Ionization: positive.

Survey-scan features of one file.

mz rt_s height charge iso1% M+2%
528.546 923 5.3e1 - - -
454.436 923 2.9e1 - - -
659.594 923 1.8e1 - - -
537.531 924 6.7e1 - - -
492.458 924 6.1e1 - - -
482.473 924 7.7e1 - - -
624.636 924 6.7e1 - - -
629.567 924 2.5e1 - - -
140.958 924 2.0e1 - - -
506.472 925 6.9e1 - - -
547.488 925 4.3e1 - - -
511.494 926 6.3e1 - - -
600.510 926 4.4e1 - - -
518.457 926 5.2e1 - - -
115.973 926 2.2e1 - - -
145.959 927 5.8e1 - - -
541.548 927 5.6e1 - - -
113.969 927 3.7e1 - - -
680.680 927 3.5e1 - - -
648.628 927 8.6e1 - - -
642.601 928 6.5e1 - - -
486.500 928 2.7e1 - - -
142.991 928 4.8e1 - - -
692.762 928 2.1e1 - - -
660.652 929 6.3e1 - - -
188.981 929 2.2e1 - - -
633.633 929 4.1e1 - - -
313.917 929 2.9e1 - - -
138.977 929 1.6e1 - - -
111.281 929 1.5e1 - - -
482.467 930 7.3e1 - - -
110.518 930 2.5e1 - - -
653.662 930 2.4e1 - - -
147.948 930 1.7e1 - - -
658.627 931 6.3e1 - - -
506.472 932 7.2e1 - - -
466.436 932 3.4e1 - - -
581.580 932 7.2e1 - - -
595.599 932 5.6e1 - - -
646.613 933 7.1e1 - - -
605.601 933 5.9e1 - - -
688.650 933 5.0e1 - - -
692.678 933 3.6e1 - - -
583.560 933 3.6e1 - - -
627.605 933 3.0e1 - - -
114.017 933 2.5e1 - - -
165.989 933 1.7e1 - - -
663.484 933 1.8e1 - - -
649.636 934 4.3e1 - - -
637.667 934 4.1e1 - - -
507.500 934 3.0e1 - - -
680.703 934 3.6e1 - - -
142.995 934 3.5e1 - - -
241.894 934 3.2e1 - - -
587.511 934 2.7e1 - - -
565.553 935 8.2e1 - - -
498.490 935 7.2e1 - - -
619.606 935 6.6e1 - - -
631.698 935 1.6e1 - - -
614.587 935 8.3e1 - - -
140.994 936 7.6e1 - - -
482.476 936 5.8e1 - - -
558.497 936 5.6e1 - - -
499.504 936 3.6e1 - - -
468.462 937 4.8e1 - - -
630.600 937 8.5e1 - - -
600.508 937 5.0e1 - - -
629.588 937 4.5e1 - - -
492.442 938 4.4e1 - - -
586.537 938 7.6e1 - - -
101.506 938 3.0e1 - - -
286.897 938 1.8e1 - - -
662.644 939 7.8e1 - - -
158.969 939 3.8e1 - - -
516.462 939 3.2e1 - - -
494.463 939 7.9e1 - - -
664.680 940 7.1e1 - - -
572.521 940 6.7e1 - - -
631.580 940 4.7e1 - - -
100.010 940 4.6e1 - - -
571.484 940 1.7e1 - - -
623.623 940 6.9e1 - - -
718.717 940 2.4e1 - - -
789.679 940 1.8e1 - - -
112.517 941 7.4e1 - - -
113.970 941 2.9e1 - - -
100.015 941 4.7e1 - - -
101.011 941 2.8e1 - - -
628.581 942 7.7e1 - - -
688.675 942 6.1e1 - - -
651.658 942 5.0e1 - - -
600.548 942 8.4e1 - - -
494.476 943 7.8e1 - - -
575.489 943 3.3e1 - - -
528.545 943 6.8e1 - - -
482.467 943 6.1e1 - - -
691.656 943 2.9e1 - - -
558.504 944 5.1e1 - - -
573.488 944 3.0e1 - - -
577.555 945 8.5e1 - - -
506.474 945 8.0e1 - - -
549.505 945 5.5e1 - - -
226.953 945 3.5e1 - - -
559.547 945 3.2e1 - - -
112.520 945 8.1e1 - - -
621.621 945 7.2e1 - - -
625.637 945 4.9e1 - - -
101.509 945 2.9e1 - - -
573.384 945 2.6e1 - - -
591.582 946 8.5e1 - - -
645.625 946 4.8e1 - - -
718.721 946 3.9e1 - - -
472.503 946 2.1e1 - - -
637.639 946 6.5e1 - - -
527.525 946 5.8e1 - - -
146.985 946 5.6e1 - - -
583.585 947 4.9e1 - - -
585.572 947 3.8e1 - - -
140.992 947 7.9e1 - - -
647.607 948 4.0e1 - - -
101.013 948 2.3e1 - - -
541.563 948 6.8e1 - - -
530.447 949 4.5e1 - - -
442.428 949 1.7e1 - - -
487.357 949 2.4e1 - - -
584.487 950 5.8e1 - - -
480.450 950 5.2e1 - - -
716.690 950 3.8e1 - - -
668.581 950 3.5e1 - - -
645.621 950 5.7e1 - - -
518.470 950 5.4e1 - - -
482.475 951 6.5e1 - - -
617.593 951 7.3e1 - - -
504.444 951 3.7e1 - - -
577.553 952 7.8e1 - - -
609.627 952 7.2e1 - - -
631.611 952 6.2e1 - - -
506.479 952 7.1e1 - - -
684.644 952 6.0e1 - - -
101.509 952 2.8e1 - - -
607.593 953 8.3e1 - - -
112.516 953 5.9e1 - - -
639.662 953 4.1e1 - - -
103.959 953 3.2e1 - - -
140.997 953 7.4e1 - - -
243.879 953 2.4e1 - - -
637.633 954 7.2e1 - - -
102.093 954 2.2e1 - - -
145.953 954 3.1e1 - - -
553.548 955 8.6e1 - - -
670.636 955 5.2e1 - - -
645.614 955 4.8e1 - - -
673.652 955 4.8e1 - - -
696.672 955 3.5e1 - - -
100.013 955 3.1e1 - - -
480.458 955 5.7e1 - - -
139.989 956 8.1e1 - - -
535.507 956 5.8e1 - - -
640.545 956 2.8e1 - - -
633.621 957 6.6e1 - - -
413.267 957 4.9e1 - - -
672.652 958 8.2e1 - - -
584.516 958 6.7e1 - - -
597.618 958 4.8e1 - - -
704.683 958 4.7e1 - - -
468.455 958 4.3e1 - - -
505.447 958 2.9e1 - - -
113.021 959 5.4e1 - - -
565.536 959 7.3e1 - - -
546.500 960 8.5e1 - - -
591.568 960 8.4e1 - - -
605.597 960 8.0e1 - - -
223.991 960 6.1e1 - - -
511.490 960 4.3e1 - - -
584.488 960 4.2e1 - - -
621.631 961 7.6e1 - - -
663.664 961 5.9e1 - - -
143.959 961 6.8e1 - - -
651.659 961 5.8e1 - - -
598.638 961 5.3e1 - - -
726.702 961 3.4e1 - - -
640.658 962 3.8e1 - - -
506.473 963 7.4e1 - - -
609.619 963 7.5e1 - - -
619.599 963 7.1e1 - - -
583.579 963 5.9e1 - - -
443.335 963 2.4e1 - - -
690.684 964 6.4e1 - - -
507.488 964 2.7e1 - - -
572.524 964 6.9e1 - - -
692.685 964 5.5e1 - - -
530.473 964 3.8e1 - - -
494.464 965 6.4e1 - - -
535.498 965 6.2e1 - - -
188.969 965 1.9e1 - - -
656.610 965 7.1e1 - - -
623.639 965 5.9e1 - - -
518.462 965 4.9e1 - - -
660.633 966 8.7e1 - - -
625.590 966 5.1e1 - - -
600.562 967 7.8e1 - - -
100.508 967 6.7e1 - - -
113.021 967 4.6e1 - - -
490.424 967 2.8e1 - - -
139.990 967 6.6e1 - - -
577.537 968 7.5e1 - - -
678.700 968 7.1e1 - - -
649.654 968 6.1e1 - - -
561.516 968 5.5e1 - - -
471.354 968 2.5e1 - - -
507.475 968 3.6e1 - - -
637.627 969 7.0e1 - - -
413.312 969 3.1e1 - - -
110.021 969 6.6e1 - - -
466.423 969 2.7e1 - - -
499.516 970 2.8e1 - - -
481.441 970 1.8e1 - - -
100.512 971 5.5e1 - - -
635.642 971 7.1e1 - - -
696.671 971 3.0e1 - - -
182.977 972 8.6e1 - - -
678.691 972 7.3e1 - - -
338.338 972 4.7e1 - - -
704.706 972 4.5e1 - - -
103.960 973 3.0e1 - - -
112.517 973 2.8e1 - - -
413.249 973 2.7e1 - - -
146.984 973 6.1e1 - - -
589.536 973 5.5e1 - - -
496.481 974 7.4e1 - - -
495.450 974 3.0e1 - - -
563.535 975 6.7e1 - - -
583.603 975 6.5e1 - - -
535.487 975 5.3e1 - - -
113.019 975 4.0e1 - - -
652.656 975 7.3e1 - - -
674.657 976 8.6e1 - - -
586.525 976 8.0e1 - - -
676.664 976 7.9e1 - - -
672.636 976 6.8e1 - - -
549.526 976 5.5e1 - - -
140.995 976 5.2e1 - - -
598.525 976 3.2e1 - - -
490.445 976 2.7e1 - - -
480.454 977 3.4e1 - - -
545.444 977 3.1e1 - - -
555.566 977 6.7e1 - - -
645.597 977 5.7e1 - - -
470.476 977 4.4e1 - - -
466.429 977 2.5e1 - - -
591.556 978 7.8e1 - - -
508.486 979 8.5e1 - - -
146.984 979 7.7e1 - - -
551.538 979 7.7e1 - - -
577.550 979 8.0e1 - - -
565.549 979 7.2e1 - - -
532.486 980 6.7e1 - - -
614.564 980 7.1e1 - - -
600.519 980 5.1e1 - - -
485.503 980 1.7e1 - - -
142.096 981 1.9e1 - - -
633.611 981 8.1e1 - - -
621.611 981 7.9e1 - - -
702.670 981 4.2e1 - - -
714.703 981 3.9e1 - - -
642.604 982 7.4e1 - - -
110.020 982 5.4e1 - - -
701.669 982 3.2e1 - - -
470.464 982 2.9e1 - - -
704.644 982 2.9e1 - - -
685.450 982 2.8e1 - - -
563.529 982 6.6e1 - - -
468.454 982 3.5e1 - - -
519.461 982 2.7e1 - - -
728.663 982 2.1e1 - - -
496.495 983 7.8e1 - - -
668.640 983 4.4e1 - - -
509.496 983 3.1e1 - - -
113.020 983 2.2e1 - - -
591.583 983 6.9e1 - - -
139.989 983 4.0e1 - - -
716.671 983 3.6e1 - - -
679.654 983 2.7e1 - - -
566.880 983 2.6e1 - - -
676.667 984 7.8e1 - - -
657.574 984 3.1e1 - - -
102.091 984 3.8e1 - - -
696.666 984 3.0e1 - - -
722.728 984 2.9e1 - - -
141.963 985 6.6e1 - - -
651.659 985 5.4e1 - - -
514.524 985 4.4e1 - - -
427.313 985 2.7e1 - - -
623.616 986 7.0e1 - - -
532.487 986 6.2e1 - - -
441.344 986 5.0e1 - - -
533.487 986 4.1e1 - - -
524.498 986 8.0e1 - - -
617.568 986 6.5e1 - - -
621.616 987 7.9e1 - - -
628.587 987 7.5e1 - - -
483.472 987 2.0e1 - - -
158.967 987 6.5e1 - - -
712.633 987 2.6e1 - - -
627.590 987 2.5e1 - - -
498.486 988 6.0e1 - - -
338.331 988 3.3e1 - - -
115.091 988 4.6e1 - - -
265.964 989 7.0e1 - - -
520.499 989 6.9e1 - - -
670.661 989 4.1e1 - - -
560.527 989 7.6e1 - - -
482.474 989 4.3e1 - - -
537.518 990 6.8e1 - - -
675.653 990 4.3e1 - - -
112.513 990 1.4e1 - - -
615.141 991 2.5e1 - - -
500.501 991 2.8e1 - - -
326.861 991 2.4e1 - - -
430.921 992 8.0e1 - - -
103.955 992 2.8e1 - - -
100.509 992 2.3e1 - - -
184.992 992 7.5e1 - - -
569.581 992 6.2e1 - - -
510.503 993 8.0e1 - - -
512.505 993 7.3e1 - - -
615.575 993 3.9e1 - - -
650.629 993 7.4e1 - - -
102.090 993 2.6e1 - - -
520.486 994 6.7e1 - - -
706.702 994 2.4e1 - - -
158.964 994 6.6e1 - - -
647.620 994 6.6e1 - - -
670.613 994 4.9e1 - - -
663.461 994 2.2e1 - - -
740.672 994 1.7e1 - - -
553.551 995 7.6e1 - - -
600.554 995 7.3e1 - - -
628.566 995 5.4e1 - - -
508.484 995 7.4e1 - - -
658.630 996 7.7e1 - - -
565.551 996 5.8e1 - - -
454.463 996 2.1e1 - - -
429.298 996 2.0e1 - - -
506.456 996 4.8e1 - - -
399.306 996 4.7e1 - - -
512.520 997 7.8e1 - - -
401.946 997 2.0e1 - - -
186.981 998 3.3e1 - - -
362.932 998 5.7e1 - - -
518.481 998 4.6e1 - - -
566.886 998 4.0e1 - - -
684.606 998 3.3e1 - - -
468.456 998 3.2e1 - - -
634.885 998 3.2e1 - - -
593.577 999 7.2e1 - - -
146.978 999 5.0e1 - - -
497.495 999 3.3e1 - - -
630.605 1001 8.7e1 - - -
624.636 1001 8.5e1 - - -
567.549 1001 8.4e1 - - -
623.623 1002 5.8e1 - - -
583.599 1002 5.0e1 - - -
663.461 1002 2.9e1 - - -
486.495 1002 2.6e1 - - -
695.602 1003 1.4e1 - - -
510.510 1004 7.6e1 - - -
478.416 1004 3.2e1 - - -
491.413 1004 1.8e1 - - -
674.668 1004 7.8e1 - - -
555.545 1004 7.2e1 - - -
655.607 1004 2.8e1 - - -
549.517 1005 6.3e1 - - -
146.984 1005 5.6e1 - - -
406.325 1005 6.8e1 - - -
734.715 1006 2.0e1 - - -
649.631 1006 6.4e1 - - -
488.409 1006 2.0e1 - - -
676.664 1007 7.4e1 - - -
704.698 1007 5.7e1 - - -
686.661 1007 5.5e1 - - -
170.101 1007 1.4e1 - - -
551.530 1007 7.2e1 - - -
146.987 1007 5.7e1 - - -
615.522 1007 3.4e1 - - -
644.623 1009 8.4e1 - - -
429.315 1009 3.0e1 - - -
599.552 1009 2.8e1 - - -
643.653 1009 2.6e1 - - -
406.335 1009 7.6e1 - - -
421.331 1009 2.3e1 - - -
553.545 1010 6.5e1 - - -
556.563 1010 6.2e1 - - -
535.486 1010 5.1e1 - - -
514.528 1010 4.0e1 - - -
567.553 1010 7.6e1 - - -
637.644 1010 6.2e1 - - -
754.530 1010 2.5e1 - - -
541.398 1010 1.7e1 - - -
619.599 1011 7.7e1 - - -
